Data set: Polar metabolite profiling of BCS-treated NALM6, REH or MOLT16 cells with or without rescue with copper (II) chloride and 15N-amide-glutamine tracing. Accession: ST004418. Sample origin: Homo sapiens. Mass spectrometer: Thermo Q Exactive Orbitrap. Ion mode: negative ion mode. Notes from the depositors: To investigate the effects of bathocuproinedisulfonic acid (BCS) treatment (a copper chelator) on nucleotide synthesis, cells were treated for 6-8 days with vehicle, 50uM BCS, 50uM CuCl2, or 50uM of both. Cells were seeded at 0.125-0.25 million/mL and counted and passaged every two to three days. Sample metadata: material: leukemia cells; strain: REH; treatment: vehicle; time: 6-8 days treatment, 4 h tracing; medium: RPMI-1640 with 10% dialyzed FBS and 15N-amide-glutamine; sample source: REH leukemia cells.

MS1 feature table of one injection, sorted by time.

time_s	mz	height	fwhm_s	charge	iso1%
213	126.992	2.3e5	12	-	-
213	146.074	2.3e5	6	-	-
213	152.995	2.2e5	6	-	-
213	96.978	2.1e5	7	-	-
213	444.931	2.1e5	4	-	-
213	486.942	2.1e5	7	-	-
213	380.056	2.1e5	20	-	-
213	244.946	1.9e5	4	-	-
213	229.036	1.9e5	7	-	-
214	87.009	7.4e5	57	-	-
214	83.014	4.4e5	19	-	-
214	152.997	3.3e5	10	-	-
214	124.014	2.2e5	9	-	-
214	426.891	1.7e5	10	-	-
216	190.971	7.3e5	25	-	-
217	427.170	2.8e5	8	-	-
217	130.024	1.4e6	16	-	-
217	490.882	1.4e6	4	-	-
217	139.991	1.2e6	6	-	-
217	132.058	1.0e6	13	-	-
217	148.053	1.0e6	6	-	-
217	134.038	9.8e5	7	-	-
217	122.038	8.4e5	7	-	-
217	397.947	7.5e5	4	-	-
217	133.054	7.5e5	7	-	-
217	136.053	6.9e5	13	-	-
217	216.934	6.5e5	31	-	-
217	155.964	5.7e5	26	-	-
217	366.970	5.6e5	19	-	-
217	398.979	5.6e5	15	-	-
217	522.855	5.5e5	4	-	-
217	199.962	5.3e5	6	-	-
217	106.997	4.4e5	9	-	-
217	145.016	4.3e5	19	-	-
217	426.977	4.1e5	11	-	-
217	183.042	4.0e5	22	-	-
217	413.943	3.8e5	4	-	-
217	114.021	3.5e5	12	-	-
217	123.022	3.5e5	7	-	-
217	213.964	2.9e5	12	-	-
